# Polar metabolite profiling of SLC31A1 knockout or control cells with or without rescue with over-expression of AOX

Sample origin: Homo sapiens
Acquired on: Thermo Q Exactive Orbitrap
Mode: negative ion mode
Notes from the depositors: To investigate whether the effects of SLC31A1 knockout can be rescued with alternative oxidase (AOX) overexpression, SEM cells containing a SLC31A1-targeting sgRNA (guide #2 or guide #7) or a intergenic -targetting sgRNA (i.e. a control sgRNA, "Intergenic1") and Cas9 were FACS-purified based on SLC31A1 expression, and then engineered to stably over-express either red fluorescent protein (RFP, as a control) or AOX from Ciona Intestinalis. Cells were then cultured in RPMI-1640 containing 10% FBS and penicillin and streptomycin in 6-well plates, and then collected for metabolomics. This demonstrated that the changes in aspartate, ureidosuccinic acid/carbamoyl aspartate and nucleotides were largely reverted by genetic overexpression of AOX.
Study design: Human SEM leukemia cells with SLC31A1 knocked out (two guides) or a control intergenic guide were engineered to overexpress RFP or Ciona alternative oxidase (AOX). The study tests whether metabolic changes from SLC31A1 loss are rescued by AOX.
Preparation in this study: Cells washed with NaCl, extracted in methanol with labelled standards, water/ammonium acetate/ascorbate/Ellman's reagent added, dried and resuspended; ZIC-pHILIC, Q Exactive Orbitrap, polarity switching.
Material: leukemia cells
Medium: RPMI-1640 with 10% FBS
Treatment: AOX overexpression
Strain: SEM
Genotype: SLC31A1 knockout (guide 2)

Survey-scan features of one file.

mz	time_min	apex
163.061	6.83	9.7e5
395.176	6.83	7.7e5
159.011	6.83	7.6e5
291.053	6.83	6.7e5
247.027	6.83	5.8e5
202.041	6.83	5.3e5
245.030	6.83	3.9e5
123.009	6.83	3.5e5
126.905	6.83	2.9e5
593.960	6.83	2.9e5
814.923	6.83	2.6e5
115.040	6.83	2.4e5
103.040	6.83	2.4e5
201.026	6.83	2.3e5
141.019	6.83	2.0e5
237.062	6.83	1.9e5
231.014	6.83	1.7e5
378.989	6.83	1.7e5
122.007	6.83	1.7e5
313.056	6.83	1.5e5
291.036	6.85	1.7e5
556.983	6.85	1.4e5
307.015	6.85	1.2e5
319.048	6.86	1.4e6
115.004	6.86	1.4e6
335.063	6.86	1.1e6
363.038	6.86	6.3e5
142.015	6.86	4.7e5
76.012	6.86	3.9e5
318.052	6.86	3.8e5
362.043	6.86	2.1e5
291.008	6.86	1.8e5
382.965	6.86	1.4e5
315.072	6.86	1.2e5
257.869	6.86	9.1e4
287.041	6.88	5.9e5
395.036	6.88	5.4e5
367.990	6.88	5.4e5
289.056	6.88	2.1e5
359.062	6.88	1.6e5
189.041	6.88	5.0e5
594.979	6.88	4.2e5
200.998	6.88	2.7e5
280.104	6.88	2.0e5
288.918	6.88	1.7e5
381.970	6.88	1.0e5
126.986	6.88	9.9e4
364.803	6.88	8.8e4
363.040	6.90	4.4e5
409.044	6.90	2.5e5
320.052	6.90	1.7e5
274.025	6.90	1.5e5
406.994	6.90	1.3e5
121.030	6.91	9.6e5
275.022	6.91	6.4e5
71.014	6.91	5.6e5
286.920	6.91	3.9e5
108.004	6.91	2.6e5
136.041	6.91	2.4e5
361.023	6.91	2.4e5
275.004	6.91	1.8e5
137.025	6.91	1.7e5
278.013	6.91	1.7e5
151.026	6.91	1.2e5
372.957	6.91	1.1e5
523.075	6.91	9.2e4
245.982	6.91	9.1e4
322.981	6.91	7.4e4
555.022	6.93	4.2e5
116.072	6.93	9.4e5
207.051	6.93	5.6e5
174.013	6.93	4.6e5
152.996	6.93	3.7e5
364.973	6.93	2.5e5
126.020	6.93	1.6e5
221.067	6.93	1.4e5
123.056	6.93	1.4e5
320.063	6.93	1.3e5
157.014	6.93	1.0e5
298.003	6.93	9.2e4
537.009	6.93	9.1e4
100.040	6.93	8.8e4
122.086	6.96	9.1e5
319.068	6.96	5.2e5
83.014	6.96	3.8e5
72.993	6.96	2.2e5
290.033	6.96	1.8e5
219.176	6.96	1.4e5
782.950	6.96	1.3e5
153.067	6.96	1.3e5
368.983	6.96	1.3e5
377.054	6.96	1.1e5
608.978	6.96	1.1e5
319.988	6.96	1.1e5
242.177	6.96	1.0e5
726.997	6.96	9.8e4
329.052	6.96	8.0e4
503.050	6.97	1.3e5
167.005	6.98	2.8e5
304.068	6.98	1.9e5
